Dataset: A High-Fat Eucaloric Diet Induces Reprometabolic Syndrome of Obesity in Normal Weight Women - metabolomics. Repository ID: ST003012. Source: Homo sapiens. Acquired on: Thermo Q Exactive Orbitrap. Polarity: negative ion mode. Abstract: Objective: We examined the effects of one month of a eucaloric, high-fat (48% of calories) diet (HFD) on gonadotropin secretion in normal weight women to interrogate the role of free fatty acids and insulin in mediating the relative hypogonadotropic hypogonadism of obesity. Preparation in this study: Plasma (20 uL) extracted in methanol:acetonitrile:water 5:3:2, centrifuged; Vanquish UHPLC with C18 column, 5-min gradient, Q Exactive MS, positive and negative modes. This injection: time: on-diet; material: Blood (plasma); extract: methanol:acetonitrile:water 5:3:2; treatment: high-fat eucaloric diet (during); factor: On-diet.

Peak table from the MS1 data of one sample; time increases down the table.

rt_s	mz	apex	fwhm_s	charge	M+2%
221	158.035	2.2e5	20	-	-
221	144.043	2.1e5	14	-	-
221	171.030	1.7e5	6	-	-
221	209.058	1.6e5	16	-	-
221	121.003	1.5e5	32	-	-
221	167.035	1.5e5	1	-	-
221	142.015	1.4e5	2	-	-
221	93.019	1.3e5	6	-	-
221	116.941	1.2e5	2	-	-
221	77.013	1.2e5	25	-	-
221	160.014	9.7e4	5	-	-
221	105.019	8.5e4	14	-	-
222	76.987	7.5e4	4	-	-
222	162.086	6.8e4	5	-	-
222	235.074	1.6e5	22	-	-
222	253.096	1.4e5	21	-	-
222	214.084	1.3e5	19	-	-
222	303.112	1.2e5	32	-	-
222	277.096	1.1e5	9	-	-
222	262.085	1.0e5	33	-	-
222	112.014	9.6e4	17	-	-
222	160.087	8.5e4	15	-	-
222	236.094	6.3e4	4	-	-
222	309.122	6.2e4	3	-	-
222	231.089	5.8e4	4	-	-
223	264.101	4.1e5	27	-	-
223	89.013	4.0e5	36	-	-
223	238.085	3.4e5	27	-	-
223	279.112	2.9e5	22	-	-
223	176.057	2.8e5	28	-	-
223	125.034	2.8e5	95	-	-
223	121.027	2.6e5	10	-	-
223	121.059	2.3e5	38	-	-
223	293.127	2.3e5	22	-	-
223	152.046	2.2e5	62	-	-
223	179.057	2.2e5	33	-	-
223	79.029	2.1e5	38	-	-
223	108.032	2.0e5	13	-	-
223	276.101	1.9e5	17	-	-
223	212.069	1.8e5	16	-	-
223	140.939	1.6e5	6	-	-
223	205.966	1.6e5	5	-	-
223	267.112	1.5e5	5	-	-
223	185.074	1.5e5	5	-	-
223	203.057	1.4e5	35	-	-
223	189.041	1.4e5	13	-	-
223	218.068	1.3e5	10	-	-
223	230.068	1.2e5	14	-	-
223	137.054	1.0e5	45	-	-
223	114.948	9.6e4	14	-	-
223	254.080	9.5e4	2	-	-
223	265.121	9.4e4	11	-	-
223	344.138	9.2e4	10	-	-
223	238.093	9.2e4	17	-	-
223	280.095	9.1e4	17	-	-
223	294.111	8.5e4	16	-	-
223	277.004	8.3e4	7	-	-
223	236.069	8.3e4	12	-	-
223	185.070	8.2e4	5	-	-
223	306.122	7.9e4	2	-	-
223	180.041	7.7e4	2	-	-
223	156.039	7.5e4	5	-	-
223	259.095	7.0e4	5	-	-
223	320.138	6.9e4	2	-	-
223	346.154	6.5e4	5	-	-
223	163.098	6.3e4	2	-	-
223	256.132	6.0e4	6	-	-
223	167.057	5.8e4	2	-	-
223	65.997	4.1e5	35	-	-
223	84.008	3.3e5	61	-	-
223	156.944	2.9e5	9	-	-
223	182.950	2.4e5	9	-	-
223	132.922	2.2e5	8	-	-
223	291.112	2.0e5	14	-	-
223	151.050	1.7e5	18	-	-
223	201.957	1.5e5	10	-	-
223	226.092	1.4e5	32	-	-
223	174.933	1.1e5	9	-	-
223	240.089	1.1e5	33	-	-
223	262.988	1.1e5	10	-	-
223	100.924	9.9e4	7	-	-
223	216.052	9.6e4	8	-	-
223	112.954	8.1e4	5	-	-
223	117.923	8.0e4	5	-	-
223	151.070	7.6e4	5	-	-
223	109.014	6.2e4	6	-	-
223	126.066	6.5e4	3	-	-
224	246.100	8.0e4	14	-	-
224	206.076	7.7e4	3	-	-
224	168.077	5.5e4	6	-	-
224	117.931	1.4e5	7	-	-
225	116.961	1.5e5	8	-	-
225	178.066	1.3e5	4	-	-
225	116.935	1.1e5	4	-	-
225	119.932	9.0e4	5	-	-
225	688.582	8.0e4	5	-	-
225	453.271	7.4e4	3	-	-
225	417.341	7.3e4	3	-	-
225	124.059	7.2e4	4	-	-
225	125.928	6.6e4	5	-	-
225	258.100	6.3e4	3	-	-
225	241.217	5.7e4	3	-	-
225	149.035	5.5e4	2	-	-
225	139.070	4.8e4	3	-	-
225	116.933	2.6e5	7	-	-
225	885.551	2.5e5	4	1	-
225	194.049	2.3e5	2	-	-
225	744.556	2.3e5	3	-	-
225	288.073	2.1e5	1	-	-
225	922.492	1.8e5	3	1	-
225	794.572	1.7e5	3	-	-
225	595.495	1.6e5	6	1	-
225	134.893	1.3e5	6	-	-
225	750.546	1.2e5	3	-	-
225	117.931	1.2e5	3	-	-
225	701.536	1.1e5	5	-	-
225	716.524	1.0e5	4	1	-
225	765.553	7.1e4	3	-	-
225	403.325	6.9e4	3	-	-
225	253.217	6.3e4	3	-	-
225	119.035	3.1e5	1	-	-
225	137.071	9.0e4	3	-	-
225	213.097	5.6e4	2	-	-
225	169.061	5.3e4	3	-	-
225	148.087	5.2e4	2	-	-
226	161.913	6.0e4	2	-	-
226	700.530	2.1e5	3	-	-
226	820.608	1.3e5	2	1	-
226	795.575	1.0e5	3	-	-
226	745.560	1.0e5	4	-	-
226	257.847	8.1e4	8	-	-
226	752.561	7.2e4	3	-	-
226	840.577	7.1e4	6	-	-
226	844.608	6.1e4	2	-	-
226	890.593	2.5e5	2	1	22
226	818.592	2.0e5	7	1	-
226	817.581	1.3e5	7	-	-
226	742.541	1.1e5	4	1	-
226	96.066	7.3e4	2	-	-
226	94.508	6.8e4	2	-	-
226	174.886	6.6e4	3	-	-
226	521.391	6.2e4	2	-	-
226	854.592	4.0e4	3	-	-
227	160.935	4.0e5	5	1	-
227	256.846	3.4e5	9	-	-
227	201.906	8.6e4	3	-	-
227	241.075	3.4e4	2	-	-
227	254.852	3.0e4	2	-	-
227	285.084	3.5e5	3	-	-
227	351.203	1.6e5	3	-	-
227	274.886	8.4e4	2	-	-
227	828.576	6.1e4	3	1	-
227	164.034	5.9e4	2	-	-
227	99.007	4.4e4	10	-	-
227	248.961	3.7e5	2	-	-
227	180.972	3.4e5	2	-	-
227	91.002	3.2e5	2	-	-
227	876.577	3.2e5	4	1	21
227	196.022	2.9e5	1	-	-
227	101.932	2.8e5	4	-	-
227	173.056	2.4e5	1	-	-
227	145.923	1.6e5	4	-	-
227	918.549	1.4e5	3	1	-
227	316.948	1.3e5	2	-	-
227	806.592	1.2e5	5	1	-
227	129.975	1.0e5	3	-	-
227	252.904	9.4e4	2	-	-
227	826.561	8.4e4	4	1	-
227	102.931	7.8e4	3	-	-
227	830.593	7.5e4	5	1	-
227	167.020	7.1e4	4	-	-
227	342.873	6.1e4	2	-	-
227	320.891	5.5e4	2	-	-
227	398.952	5.1e4	1	-	-
227	142.050	5.0e4	31	-	-
227	130.050	4.7e4	2	-	-
227	113.925	4.5e4	2	-	-
227	94.620	4.4e4	3	-	-
227	264.935	4.1e4	1	-	-
227	266.919	4.1e4	3	-	-
227	144.066	3.6e4	1	-	-
227	168.033	3.3e4	1	-	-
228	802.562	3.8e5	4	1	-
228	804.576	2.6e5	4	1	-
228	564.331	2.5e5	3	1	-
228	262.976	2.4e5	2	-	-
228	128.958	2.3e5	3	-	-
228	524.279	1.8e5	3	1	-
228	750.529	1.7e5	3	1	-
228	387.115	1.4e5	1	-	-
228	330.964	1.4e5	2	-	-
228	98.938	1.1e5	4	-	-
228	154.995	1.0e5	2	-	-
228	342.000	1.0e5	1	-	-
228	159.040	9.7e4	1	-	-
228	94.509	9.4e4	3	-	-
228	844.534	8.8e4	2	-	-
228	142.928	8.7e4	3	-	-
228	932.565	8.5e4	4	1	-
228	102.955	8.4e4	4	-	-
